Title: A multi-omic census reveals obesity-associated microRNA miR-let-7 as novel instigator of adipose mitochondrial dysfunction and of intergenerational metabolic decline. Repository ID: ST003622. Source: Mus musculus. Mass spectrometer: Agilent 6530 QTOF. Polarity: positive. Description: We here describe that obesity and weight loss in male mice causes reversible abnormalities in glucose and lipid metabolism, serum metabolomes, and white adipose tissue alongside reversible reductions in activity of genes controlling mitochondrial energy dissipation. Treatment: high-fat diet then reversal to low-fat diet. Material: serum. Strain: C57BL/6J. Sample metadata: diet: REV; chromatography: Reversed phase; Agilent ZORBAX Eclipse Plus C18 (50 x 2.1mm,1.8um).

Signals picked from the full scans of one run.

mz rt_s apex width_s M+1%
143.993 173 8.6e2 4 -
130.967 174 1.1e3 12 -
249.122 174 8.7e2 2 -
91.506 174 7.0e2 5 -
156.049 175 1.0e3 3 -
199.988 175 6.9e2 2 -
115.042 175 2.3e3 4 -
227.995 175 1.5e3 4 -
178.118 175 1.5e3 2 -
109.943 175 6.9e2 3 -
146.075 175 9.1e2 3 -
87.045 176 1.0e3 4 -
694.142 176 1.1e3 2 -
201.071 176 1.0e3 2 -
263.076 176 9.1e2 4 -
151.091 176 7.1e2 5 -
178.121 177 1.4e3 3 -
147.075 177 8.6e2 5 -
158.962 177 4.1e3 98 -
203.050 177 9.2e2 3 -
123.095 177 7.3e2 3 -
99.044 177 1.7e3 4 -
186.074 177 1.0e3 4 -
113.963 178 9.6e2 12 -
128.070 178 7.9e2 4 -
130.008 179 3.3e3 120 -
96.961 179 1.0e3 27 -
212.003 179 6.7e2 4 -
142.056 179 7.3e2 4 -
263.074 179 6.7e2 2 -
142.960 180 1.2e3 9 -
217.153 180 1.1e3 4 -
172.957 180 1.5e3 10 -
116.069 180 7.6e2 16 -
110.012 181 1.5e3 6 -
60.048 181 6.8e2 7 -
179.990 181 3.3e3 66 -
279.134 181 1.4e3 6 -
203.055 181 1.0e3 8 -
61.037 181 8.9e2 19 -
361.135 181 7.0e2 2 -
285.084 182 3.0e3 4 -
153.041 182 2.1e3 4 -
181.987 182 9.6e2 8 -
263.077 182 8.5e2 3 -
186.076 182 8.4e2 8 -
171.993 182 6.9e2 7 -
207.986 182 1.1e3 28 -
307.067 182 9.2e2 3 -
178.118 182 1.4e3 5 -
90.508 182 1.3e3 13 -
184.984 182 9.5e2 11 -
348.162 182 7.8e2 2 -
174.959 183 8.8e2 5 -
197.997 183 8.4e2 14 -
257.969 183 8.2e2 8 -
200.997 183 7.7e2 2 -
108.961 183 7.2e2 9 -
90.009 183 1.0e3 3 -
228.044 183 9.4e2 4 -
419.314 183 9.1e2 34 -
136.050 183 1.9e3 15 -
340.162 183 1.3e3 3 -
253.027 184 1.2e3 6 -
59.061 184 7.7e2 5 -
212.003 184 7.1e2 2 -
145.047 184 1.7e3 16 -
340.157 185 1.2e3 3 -
152.027 185 7.4e2 3 -
159.006 185 1.3e3 2 -
142.962 186 1.3e3 7 -
263.081 186 7.7e2 4 -
152.023 186 7.0e2 5 -
172.955 186 1.4e3 3 -
130.969 186 8.6e2 5 -
174.954 187 9.4e2 10 -
156.046 187 1.2e3 4 -
194.115 187 1.1e3 5 -
124.086 188 1.4e3 35 -
180.990 188 1.4e3 34 -
263.072 189 7.5e2 3 -
203.051 189 9.0e2 10 -
154.971 189 1.3e3 4 -
146.072 189 1.2e3 17 -
140.962 189 1.1e3 3 -
159.966 189 9.9e2 19 -
181.987 189 8.8e2 12 -
151.035 190 1.2e3 26 -
130.966 190 1.0e3 13 -
197.995 190 6.8e2 5 -
186.074 190 8.6e2 6 -
195.995 191 1.2e3 12 -
184.988 191 9.6e2 3 -
56.944 191 7.0e2 4 -
142.962 191 1.3e3 9 -
68.993 192 8.6e2 6 -
60.046 192 1.3e3 12 -
176.128 192 1.2e3 4 -
257.968 192 1.1e3 14 -
223.990 193 1.3e3 3 -
